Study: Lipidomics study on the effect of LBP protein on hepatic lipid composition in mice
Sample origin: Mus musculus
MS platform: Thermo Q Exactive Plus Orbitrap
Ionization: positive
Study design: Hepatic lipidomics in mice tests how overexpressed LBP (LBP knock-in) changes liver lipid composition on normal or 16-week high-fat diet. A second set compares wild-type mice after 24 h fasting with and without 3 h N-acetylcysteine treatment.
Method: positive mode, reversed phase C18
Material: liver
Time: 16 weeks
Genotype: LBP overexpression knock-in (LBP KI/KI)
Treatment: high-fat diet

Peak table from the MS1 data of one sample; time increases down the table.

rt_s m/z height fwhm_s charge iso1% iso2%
979 969.719 9.3e5 13 - - -
981 825.776 1.1e6 22 - - -
981 282.280 5.8e5 5 - - -
981 881.839 5.5e5 40 - - -
981 205.087 3.8e5 60 - - -
982 915.825 2.3e6 6 - - -
982 1755.454 2.2e6 15 - - -
982 1757.462 6.7e5 6 - - -
983 978.852 2.4e6 7 - - -
983 1777.521 2.4e6 7 - - -
983 279.094 1.3e6 26 - - -
983 274.275 8.6e5 25 - - -
983 225.429 7.0e5 7 - - -
984 230.701 2.4e6 5 - - -
984 230.952 1.5e6 7 - - -
985 1730.449 2.3e6 8 1 136 -
985 1704.430 2.1e6 3 - - -
985 228.106 1.1e6 15 - - -
985 280.163 6.4e5 85 - - -
986 205.433 2.4e6 4 - - -
992 225.196 2.3e6 8 - - -
993 369.353 2.3e6 4 - - -
994 963.818 2.0e6 5 - - -
994 237.198 1.9e6 7 - - -
997 1000.837 1.5e6 12 - - -
999 839.713 2.3e6 4 - - -
1000 313.275 1.6e6 11 - - -
1000 297.244 1.2e6 8 - - -
1000 391.286 1.0e6 7 - - -
1000 852.805 2.1e6 11 1 71 -
1000 965.831 1.8e6 5 - - -
1000 237.953 9.1e5 6 - - -
1002 907.777 2.1e6 4 - - -
1002 1002.843 1.8e6 7 1 90 -
1002 625.521 1.7e6 6 - - -
1004 1782.551 1.8e6 4 - - -
1004 341.307 9.6e5 7 - - -
1014 896.772 2.0e6 10 - - -
1014 1008.898 1.4e6 7 1 66 -
1016 231.960 2.2e6 4 - - -
1016 1776.528 1.9e6 5 - - -
1016 215.951 1.8e6 4 - - -
1016 238.457 1.4e6 7 - - -
1016 279.094 1.3e6 9 - - -
1017 222.449 2.3e6 5 - - -
1017 841.729 2.1e6 4 1 66 -
1017 1745.555 1.9e6 5 1 154 -
1017 883.718 1.7e6 4 - - -
1017 238.205 1.6e6 8 - - -
1017 1739.517 1.4e6 5 - - -
1018 1751.517 1.8e6 4 1 53 -
1018 222.205 1.5e6 5 - - -
1018 222.455 1.0e6 5 - - -
1018 263.238 6.4e5 5 - - -
1019 942.850 2.4e6 7 - - -
1019 919.775 2.4e6 5 1 80 -
1019 1023.918 1.9e6 8 - - -
1019 880.834 1.9e6 6 1 83 -
1019 983.808 1.4e6 5 - - -
1019 973.763 1.2e6 7 - - -
1019 295.228 1.1e6 8 - - -
1019 1005.868 1.0e6 8 - - -
1020 383.332 1.1e6 5 - - -
1020 391.286 9.5e5 8 - - -
1022 868.852 2.4e6 5 - - -
1024 313.275 2.2e6 25 - - -
1032 1038.946 1.4e6 8 - - -
1032 263.238 8.1e5 7 - - -
1032 1782.569 6.6e5 6 - - -
1033 1769.563 2.4e6 4 - - -
1033 911.752 2.3e6 6 1 63 -
1033 873.776 2.3e6 11 - - -
1033 1750.594 2.2e6 7 - - -
1033 222.953 2.2e6 4 - - -
1033 222.709 1.9e6 4 - - -
1033 1754.544 1.8e6 4 1 85 55
1033 924.805 1.6e6 9 1 69 -
1033 1006.883 1.3e6 7 1 91 -
1033 222.959 1.2e6 6 - - -
1033 391.286 1.1e6 9 - - -
1033 1729.531 9.7e5 6 1 92 -
1033 216.449 9.1e5 3 - - -
1033 229.206 7.4e5 5 - - -
1033 311.223 5.4e5 6 - - -
1033 1795.579 5.0e5 6 - - -
1033 1703.516 5.0e5 5 - - -
1033 271.228 4.3e5 6 - - -
1034 1743.549 1.7e6 7 - - -
1034 216.198 1.6e6 5 - - -
1034 565.522 1.3e6 5 - - -
1034 1717.531 9.9e5 7 - - -
1034 885.734 9.4e5 5 - - -
1034 299.259 7.8e5 7 - - -
1034 327.254 6.1e5 7 - - -
1034 948.810 5.4e5 6 - - -
1034 638.575 4.9e5 5 - - -
1034 854.735 4.9e5 6 - - -
1034 947.807 4.7e5 5 - - -
1034 462.148 3.7e5 7 - - -
1035 843.744 2.2e6 6 1 81 -
1035 205.087 5.1e5 7 - - -
1036 879.746 2.4e6 7 1 74 -
1036 914.894 2.2e6 5 1 61 -
1036 961.816 1.3e6 8 - - -
1036 279.233 1.1e6 8 - - -
1036 910.868 1.1e6 7 - - -
1036 297.243 8.3e5 9 - - -
1036 269.212 7.7e5 9 - - -
1036 611.187 5.8e5 6 - - -
1038 846.757 1.9e6 11 - - -
1038 279.095 9.5e5 8 - - -
1038 968.865 7.4e5 7 1 84 -
1040 1770.577 2.3e6 8 - - -
1040 888.812 2.0e6 3 - - -
1040 1008.889 1.9e6 9 - - -
1042 899.748 2.0e6 7 1 76 -
1042 300.146 1.7e6 9 - - -
1045 873.734 2.1e6 5 - - -
1045 846.758 1.5e6 15 - - -
1045 341.306 1.3e6 197 - - -
1046 961.823 1.6e6 5 - - -
1047 907.777 1.3e6 21 1 59 -
1047 949.824 1.1e6 5 1 76 -
1047 970.883 7.9e5 6 1 71 -
1047 987.841 6.7e5 6 1 74 -
1047 764.577 4.3e5 9 - - -
1047 865.807 3.6e5 5 - - -
1047 384.336 3.5e5 9 - - -
1047 1760.579 3.4e5 8 - - -
1047 537.169 3.3e5 8 - - -
1048 879.748 1.7e6 9 - - -
1048 862.827 1.5e6 6 1 64 -
1048 836.811 1.5e6 5 - - -
1048 1732.559 3.4e5 5 - - -
1048 1773.595 3.1e5 5 - - -
1048 610.544 3.0e5 8 - - -
1048 664.462 2.5e5 5 - - -
1048 468.392 1.7e5 6 - - -
1048 304.250 1.4e5 5 - - -
1048 636.560 1.3e5 5 - - -
1049 855.745 1.8e6 9 1 56 -
1049 829.729 1.1e6 8 1 47 -
1049 888.843 7.0e5 5 1 61 -
1049 365.107 3.8e5 8 - - -
1049 750.562 3.1e5 6 - - -
1049 309.207 2.6e5 6 - - -
1049 996.895 2.4e5 5 - - -
1049 227.129 2.1e5 5 - - -
1049 370.357 2.0e5 6 - - -
1049 239.226 1.8e5 5 - - -
1049 219.175 1.6e5 5 - - -
1051 917.913 4.0e5 5 - - -
1051 392.289 2.7e5 6 - - -
1051 827.714 2.6e5 5 - - -
1051 765.581 2.3e5 6 - - -
1051 242.122 2.0e5 6 - - -
1051 261.222 2.0e5 5 - - -
1051 556.444 1.7e5 6 - - -
1051 213.113 1.6e5 5 - - -
1051 331.286 1.4e5 5 - - -
1052 1042.979 2.1e6 8 - - -
1052 1028.964 2.0e6 6 1 68 -
1052 271.228 4.5e5 9 - - -
1052 280.164 4.4e5 9 - - -
1052 827.783 2.2e5 6 - - -
1052 241.217 2.0e5 8 - - -
1053 953.796 2.1e6 5 - - -
1053 973.901 1.2e6 13 - - -
1053 823.762 7.2e5 43 - - -
1053 1767.639 6.3e5 5 - - -
1053 293.212 4.0e5 9 - - -
1054 605.552 2.2e6 5 1 36 -
1054 233.221 1.9e6 4 - - -
1054 301.541 1.3e6 9 - - -
1054 603.538 1.0e6 8 - - -
1054 612.560 7.1e5 132 - - -
1054 1010.910 6.8e5 10 - - -
1054 663.458 6.0e5 16 - - -
1054 638.575 4.1e5 17 - - -
1054 283.264 3.8e5 55 - - -
1054 258.099 3.1e5 72 - - -
1054 314.279 2.8e5 181 - - -
1056 279.095 1.3e6 46 - - -
1056 877.730 8.7e5 13 - - -
1056 419.317 6.3e5 15 - - -
1056 601.523 6.2e5 7 - - -
1056 1713.584 5.9e5 9 - - -
1056 205.087 5.4e5 173 - - -
1056 586.544 5.1e5 15 - - -
1056 587.474 5.1e5 7 - - -
1056 613.563 5.0e5 33 - - -
1057 822.758 1.5e6 59 - - -
1057 311.259 4.3e5 114 - - -
1058 256.265 5.2e5 175 - - -
1058 235.207 5.2e5 10 - - -
1059 972.901 8.1e5 6 - - -
1059 846.707 4.5e5 4 - - -
1061 951.839 7.0e5 5 - - -
1061 905.763 4.3e5 10 - - -
1062 925.820 1.2e6 6 - - -
1062 891.862 7.1e5 5 - - -
1062 927.825 5.8e5 10 - - -
1062 895.719 1.6e5 5 - - -
1062 257.176 1.1e5 5 - - -
1063 838.789 1.2e6 9 1 64 -
1063 909.792 7.5e5 17 1 55 -
1063 853.730 6.4e5 50 1 60 -
1063 843.744 2.8e5 7 - - -
1063 827.715 2.5e5 49 - - -
1063 413.268 1.8e5 5 - - -
1063 935.806 1.7e5 5 - - -
1063 759.226 1.5e5 7 - - -
1063 228.233 1.2e5 9 - - -
1063 212.945 1.1e5 152 - - -
1063 243.160 1.1e5 10 - - -
1064 991.872 1.2e6 5 1 69 -
1064 1014.945 3.9e5 7 - - -
1064 898.738 2.1e5 6 - - -
1064 903.745 1.6e5 44 - - -
1066 1044.996 1.1e6 5 1 73 -
1066 1030.979 8.6e5 5 1 75 -
1066 1013.930 4.2e5 8 - - -
1066 1012.928 3.9e5 10 - - -
1066 438.381 2.9e5 156 - - -
1066 1716.523 2.3e5 14 1 90 -
1066 1690.508 2.2e5 17 1 114 -
1067 551.506 1.9e6 18 1 34 -
1067 213.198 1.3e6 5 - - -
1067 1018.980 1.3e6 5 1 75 -
1067 1004.963 1.3e6 5 1 59 -
1067 873.734 1.2e6 6 1 50 17
1067 893.834 8.7e5 9 - - -
1067 1692.528 8.5e5 5 1 109 68
1067 213.449 8.0e5 6 - - -
1067 213.204 7.4e5 6 - - -
1067 1687.577 6.3e5 4 - - -
1067 280.164 5.3e5 176 - - -
1067 1718.543 4.2e5 8 - - -
1067 213.455 4.1e5 5 - - -
1067 219.702 3.2e5 14 - - -
1067 925.750 2.7e5 5 - - -
1067 1713.588 2.6e5 5 1 85 82
1067 280.098 2.5e5 167 - - -
1067 219.953 2.3e5 14 - - -
1067 614.488 2.3e5 18 - - -
1067 915.720 2.1e5 10 - - -
1067 957.867 2.1e5 19 - - -
1067 424.365 2.0e5 161 - - -
1067 219.708 1.8e5 19 - - -
1067 309.244 1.7e5 53 - - -
1067 233.191 1.7e5 10 - - -
1067 394.354 1.6e5 87 - - -
1067 680.484 1.6e5 155 - - -
1067 219.449 1.5e5 19 - - -
1067 500.397 1.2e5 52 - - -
1068 227.213 1.4e6 5 - - -
1068 1748.592 1.2e6 5 1 126 83
1068 930.800 1.0e6 5 - - -
1068 227.220 9.7e5 5 - - -
1068 227.464 9.0e5 5 - - -
1068 301.548 6.6e5 9 - - -
1068 1774.604 6.4e5 5 1 132 81
1068 862.790 3.6e5 18 - - -
1068 245.227 2.5e5 167 - - -
1068 1722.570 2.2e5 10 - - -
1068 264.241 2.2e5 13 - - -
1068 540.450 2.2e5 29 - - -
1068 219.198 2.2e5 19 - - -
1068 950.822 1.9e5 19 - - -
1068 237.149 1.6e5 15 - - -
1068 225.222 1.6e5 21 - - -
1068 503.416 1.5e5 24 - - -
1068 383.319 1.4e5 10 - - -
1068 241.181 1.4e5 78 - - -
1068 219.455 1.4e5 10 - - -
1068 415.213 1.3e5 13 - - -
1069 282.280 6.6e5 179 - - -
1069 463.149 1.8e5 66 - - -
1069 687.206 1.7e5 128 - - -
1069 546.403 1.4e5 55 - - -
1071 460.365 1.5e5 166 - - -
1071 371.317 1.4e5 159 - - -
1071 766.586 1.3e5 18 - - -
1071 329.270 1.3e5 154 - - -
1072 866.821 1.8e6 6 1 66 19
1072 974.915 8.3e5 10 1 75 -
1072 895.719 1.1e5 16 - - -
1072 251.238 1.0e5 8 - - -
1073 580.642 9.5e5 5 - - -
1073 954.847 2.4e5 19 1 71 -
1073 1000.932 1.8e5 7 1 82 -
1073 432.334 1.3e5 12 - - -
1073 257.176 1.3e5 65 - - -
1073 615.579 1.1e5 24 - - -
1073 213.149 1.0e5 8 - - -
1073 271.191 1.0e5 116 - - -
1075 892.874 9.6e5 5 1 67 -
1075 899.793 8.9e5 24 - - -
1075 896.774 5.6e5 5 1 87 -
1075 870.759 4.2e5 9 1 73 -
1075 220.212 4.1e5 7 - - -
1075 1746.572 3.2e5 11 1 102 -
1075 943.750 3.1e5 7 - - -
1075 985.893 2.2e5 5 - - -
1075 836.774 1.5e5 145 - - -
1075 516.429 1.4e5 27 - - -
1075 821.746 1.4e5 35 - - -
1075 1745.557 1.3e5 5 - - -
1075 601.523 1.2e5 69 - - -
1075 848.846 1.2e5 5 - - -
1075 845.746 9.2e4 15 - - -
1076 901.764 9.8e5 7 1 50 -
1076 911.807 9.7e5 13 1 63 -
1076 220.205 7.6e5 7 - - -
1076 1014.948 4.9e5 7 1 97 -
1076 220.456 4.5e5 5 - - -
1076 923.742 1.0e5 12 - - -
1077 988.931 2.3e6 7 1 73 40
1077 993.887 5.4e5 5 1 58 -
1077 453.360 1.0e5 11 - - -
1079 967.871 8.4e5 5 1 64 -
1079 504.392 1.2e5 53 - - -
1080 255.233 6.1e5 180 - - -
1080 942.857 3.4e5 8 1 41 -
1080 275.119 1.5e5 156 - - -
1080 281.176 1.2e5 38 - - -
1080 225.150 1.1e5 13 - - -
1080 373.297 9.0e4 13 - - -
1081 327.291 9.2e4 41 - - -
1081 878.920 8.5e4 7 - - -
1083 992.961 6.1e5 9 1 68 -
1083 978.946 6.0e5 7 1 63 -
1083 1002.948 2.5e5 7 - - -
1083 751.565 2.4e5 30 - - -
1083 862.863 2.4e5 7 1 38 -
1083 265.005 1.4e5 150 - - -
1083 837.776 1.3e5 22 - - -
1083 214.254 1.0e5 12 - - -
1083 611.548 8.9e4 23 - - -
1084 913.823 1.6e6 5 1 63 22
1084 911.878 4.3e5 8 - - -
1084 1071.913 3.7e5 5 1 81 -
1084 490.376 1.3e5 9 - - -
1084 584.476 1.3e5 153 - - -
1084 390.323 1.3e5 28 - - -
1084 385.296 9.2e4 12 - - -
1085 1066.958 1.0e6 7 1 77 -
1085 219.175 2.2e5 167 - - -
1085 476.309 1.2e5 8 - - -
1085 658.514 1.0e5 31 - - -
1085 294.216 8.2e4 13 - - -
1087 1016.964 4.8e5 5 - - -
1087 877.730 3.5e5 27 1 59 -
1087 793.688 1.7e5 12 - - -
1087 399.349 9.8e4 8 - - -
1087 221.118 9.2e4 30 - - -
1087 527.438 8.1e4 9 - - -
1088 990.947 9.1e5 7 1 68 -
1088 608.674 6.3e5 5 - - -
1088 279.197 1.1e5 16 - - -
1088 328.258 1.0e5 38 - - -
1089 369.353 1.0e6 8 1 32 -
1089 970.884 1.2e5 17 - - -
1089 439.382 1.2e5 150 - - -
1089 331.004 1.1e5 5 - - -
1089 330.302 1.0e5 16 - - -
1091 890.894 2.6e5 7 1 47 -
1091 1717.533 1.0e5 8 - - -
1091 297.207 8.5e4 17 - - -
1092 794.691 1.1e5 12 - - -
1092 233.228 8.2e4 12 - - -
1093 924.806 5.3e5 5 - - -
1093 922.791 5.2e5 5 - - -
1093 614.412 9.5e4 11 - - -
1093 1694.538 9.1e4 12 - - -
1093 941.733 8.7e4 15 - - -
1095 327.009 2.6e5 170 - - -
1095 256.236 1.3e5 68 - - -
1095 230.249 1.1e5 24 - - -
1095 483.411 9.4e4 25 - - -
1095 887.689 7.9e4 8 - - -
1095 530.408 7.8e4 16 - - -
1096 1071.012 1.4e6 5 1 81 -
1096 1097.027 1.4e6 5 1 89 37
1096 1044.996 6.3e5 5 - - -
1096 1095.995 2.0e5 5 - - -
1096 219.212 1.9e5 165 - - -
1096 304.250 1.5e5 169 - - -
1096 843.745 1.3e5 139 - - -
1096 584.528 1.0e5 27 - - -
1096 811.763 9.2e4 16 - - -
1097 1066.959 7.1e5 5 - - -
1097 1123.043 5.5e5 5 1 64 -
1097 265.254 2.3e5 165 - - -
1097 1072.919 1.6e5 8 - - -
1097 243.160 9.3e4 30 - - -
1097 1746.575 8.3e4 16 - - -
1097 246.244 7.7e4 9 - - -
1099 391.286 1.1e6 183 1 28 -
1099 992.962 5.8e5 7 1 71 -
